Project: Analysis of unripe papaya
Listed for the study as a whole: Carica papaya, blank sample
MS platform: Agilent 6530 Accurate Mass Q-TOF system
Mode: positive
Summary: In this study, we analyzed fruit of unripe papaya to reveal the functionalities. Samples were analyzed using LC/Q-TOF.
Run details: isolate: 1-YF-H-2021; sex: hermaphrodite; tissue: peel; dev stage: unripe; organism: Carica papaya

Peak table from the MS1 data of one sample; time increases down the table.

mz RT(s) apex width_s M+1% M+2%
100.951 2635 1.4e3 4 - -
114.983 2635 1.4e3 2 - -
138.977 2636 1.2e3 1 - -
97.932 2636 1.2e3 2 - -
184.983 2637 1.5e3 3 - -
246.862 2637 1.7e3 19 - -
139.967 2637 2.1e3 13 - -
139.970 2637 1.5e3 5 - -
100.955 2637 1.2e3 1 - -
200.000 2639 2.1e3 103 - -
172.963 2639 1.2e3 2 - -
157.997 2640 1.2e3 3 - -
246.860 2641 1.4e3 2 - -
158.001 2641 1.4e3 2 - -
146.980 2641 1.3e3 9 - -
125.965 2642 2.1e3 13 - -
172.961 2642 1.4e3 8 - -
143.960 2643 2.0e3 18 - -
115.934 2643 1.2e3 2 - -
694.142 2643 1.2e3 12 - -
172.965 2644 1.3e3 2 - -
142.963 2644 2.1e3 20 - -
98.012 2645 1.8e3 37 - -
223.987 2645 1.3e3 12 - -
112.957 2645 1.2e3 4 - -
99.927 2646 2.6e3 22 - -
97.933 2648 1.2e3 6 - -
100.931 2648 1.2e3 3 - -
112.961 2649 1.5e3 1 - -
123.965 2650 1.4e3 11 - -
128.954 2650 2.0e3 40 - -
98.011 2651 1.9e3 13 - -
138.972 2652 1.2e3 5 - -
172.960 2653 1.2e3 2 - -
158.003 2653 2.1e3 2 - -
99.967 2653 1.5e3 31 - -
246.860 2653 1.5e3 8 - -
112.958 2654 1.5e3 10 - -
97.934 2655 1.4e3 6 - -
158.000 2656 2.1e3 10 - -
